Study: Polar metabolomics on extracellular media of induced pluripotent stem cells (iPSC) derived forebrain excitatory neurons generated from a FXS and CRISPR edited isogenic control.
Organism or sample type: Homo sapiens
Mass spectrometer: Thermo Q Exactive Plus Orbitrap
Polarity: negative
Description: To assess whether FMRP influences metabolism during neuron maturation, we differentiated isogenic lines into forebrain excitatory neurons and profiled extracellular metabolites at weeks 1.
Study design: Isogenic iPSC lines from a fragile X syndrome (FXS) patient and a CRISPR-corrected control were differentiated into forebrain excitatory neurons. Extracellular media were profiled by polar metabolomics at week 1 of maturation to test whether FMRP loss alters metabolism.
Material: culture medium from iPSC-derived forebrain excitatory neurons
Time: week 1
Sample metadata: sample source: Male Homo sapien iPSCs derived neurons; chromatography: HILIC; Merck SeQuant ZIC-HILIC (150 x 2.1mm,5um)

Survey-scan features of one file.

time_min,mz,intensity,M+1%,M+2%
13.02,163.062,6.0e5,-,-
13.02,130.040,6.0e5,-,-
13.02,92.024,5.3e5,-,-
13.02,171.067,5.2e5,-,-
13.02,90.008,5.1e5,-,-
13.02,120.056,5.0e5,-,-
13.02,133.051,5.0e5,-,-
13.02,159.067,5.0e5,10,-
13.02,105.045,4.5e5,9,75
13.02,175.062,4.4e5,-,-
13.02,186.078,3.9e5,10,-
13.02,108.019,3.8e5,-,-
13.02,150.066,3.8e5,-,-
13.02,81.044,3.7e5,-,-
13.02,134.046,3.5e5,-,-
13.02,162.066,3.5e5,-,-
13.02,147.067,3.4e5,-,-
13.02,124.051,3.4e5,-,-
13.02,121.040,3.4e5,-,-
13.02,189.078,3.3e5,-,-
13.02,93.008,3.1e5,-,-
13.02,149.046,3.0e5,-,-
13.02,160.051,3.0e5,-,-
13.02,95.024,3.0e5,-,-
13.02,82.040,2.9e5,-,-
13.02,123.055,2.9e5,-,-
13.05,98.023,3.1e5,-,-
13.17,173.104,4.5e6,7,-
13.17,131.081,1.2e6,-,-
13.17,114.055,9.7e5,-,-
13.17,76.969,4.0e5,-,-
13.17,195.086,3.7e5,-,-
13.17,369.198,3.4e5,17,-
13.27,132.056,1.5e6,-,-
13.27,136.051,5.9e5,-,-
13.27,92.024,5.8e5,-,-
13.27,82.028,4.8e5,-,-
13.29,134.046,3.2e5,-,-
13.31,114.055,8.3e5,-,-
13.41,132.056,1.2e6,-,-
13.43,116.927,2.0e6,-,-
13.51,76.969,3.8e5,-,-
13.51,134.046,3.0e5,-,-
13.53,114.055,8.5e5,-,-
13.55,132.056,1.3e6,-,-
13.65,106.040,5.5e6,-,-
13.65,94.979,1.5e6,-,-
13.65,132.056,1.4e6,10,2
13.65,136.051,6.0e5,6,-
13.65,120.056,5.8e5,5,7
13.65,90.970,3.8e5,-,-
13.65,126.935,3.4e5,-,-
13.80,130.086,2.3e6,-,-
13.82,134.046,2.9e5,-,-
13.87,90.970,3.7e5,-,-
13.87,117.928,2.9e5,-,-
13.89,109.040,1.1e6,-,-
13.92,89.023,5.5e5,4,-
13.92,126.935,3.1e5,-,-
13.97,90.970,4.5e5,-,-
13.99,114.055,9.0e5,-,-
13.99,126.935,2.9e5,-,-
14.04,107.035,1.6e6,-,-
14.04,109.040,8.5e5,-,-
14.04,132.056,7.7e5,-,-
14.04,90.970,4.2e5,-,-
14.06,114.055,9.8e5,-,-
14.06,166.053,5.0e5,-,-
14.06,136.051,3.4e5,-,-
14.09,80.964,3.0e5,-,-
14.11,76.969,3.2e5,-,-
14.14,109.040,8.4e5,-,-
14.18,117.927,4.2e5,-,-
14.28,89.023,5.4e5,-,-
14.28,166.053,4.4e5,-,-
14.31,130.086,2.1e6,-,-
14.33,132.056,9.1e5,-,-
14.33,117.927,4.7e5,-,-
14.33,136.051,3.7e5,-,-
14.33,76.969,3.3e5,-,-
14.38,89.023,4.6e5,-,-
14.40,106.040,5.9e6,-,-
14.40,107.035,3.4e6,-,-
14.40,109.040,1.8e6,-,-
14.40,145.051,1.5e6,8,-
14.40,131.035,1.2e6,-,-
14.40,122.035,1.0e6,-,-
14.40,134.035,7.2e5,-,-
14.40,118.040,7.0e5,-,-
14.40,157.051,6.7e5,-,-
14.40,92.024,6.5e5,-,-
14.40,82.028,5.7e5,-,-
14.40,133.051,5.7e5,-,-
14.40,120.056,5.7e5,-,-
14.40,130.040,5.6e5,-,-
14.40,159.067,5.3e5,-,-
14.40,90.008,5.3e5,-,-
14.40,175.062,4.4e5,-,-
14.40,108.019,4.4e5,-,-
14.40,186.078,3.9e5,-,-
14.40,147.067,3.8e5,-,-
14.40,93.008,3.6e5,-,-
14.40,172.062,3.3e5,-,-
14.40,189.077,3.2e5,-,-
14.40,82.040,3.2e5,-,-
14.40,149.046,3.2e5,-,-
14.40,187.062,3.1e5,-,-
14.40,160.051,3.1e5,-,-
14.40,119.024,3.0e5,-,-
14.40,202.073,2.9e5,-,-
14.45,89.023,5.4e5,-,-
14.45,166.053,5.2e5,-,-
14.45,90.970,4.6e5,-,-
14.47,126.935,3.2e5,-,-
14.55,89.023,5.5e5,-,-
14.57,126.935,3.3e5,-,-
14.60,130.086,2.3e6,-,-
14.60,134.046,3.1e5,-,-
14.62,132.056,1.0e6,-,-
14.62,117.927,5.0e5,-,-
14.62,76.969,3.1e5,-,-
14.67,114.055,1.0e6,-,-
14.67,136.051,3.4e5,-,-
14.79,120.056,6.0e5,-,-
14.79,117.927,5.8e5,-,-
14.79,105.045,5.2e5,-,-
14.84,114.055,8.8e5,-,-
14.84,90.970,4.3e5,-,-
15.03,106.040,7.6e6,-,-
15.61,106.040,7.1e6,-,-
15.61,134.046,3.1e5,-,-
15.64,109.040,2.4e6,-,-
15.68,117.927,6.3e5,-,-
15.81,106.040,7.7e6,-,-
15.81,92.024,1.0e6,-,-
15.81,117.020,3.1e5,-,-
15.83,132.056,2.1e6,-,-
16.17,106.040,7.9e6,-,-
16.24,106.040,7.7e6,-,-
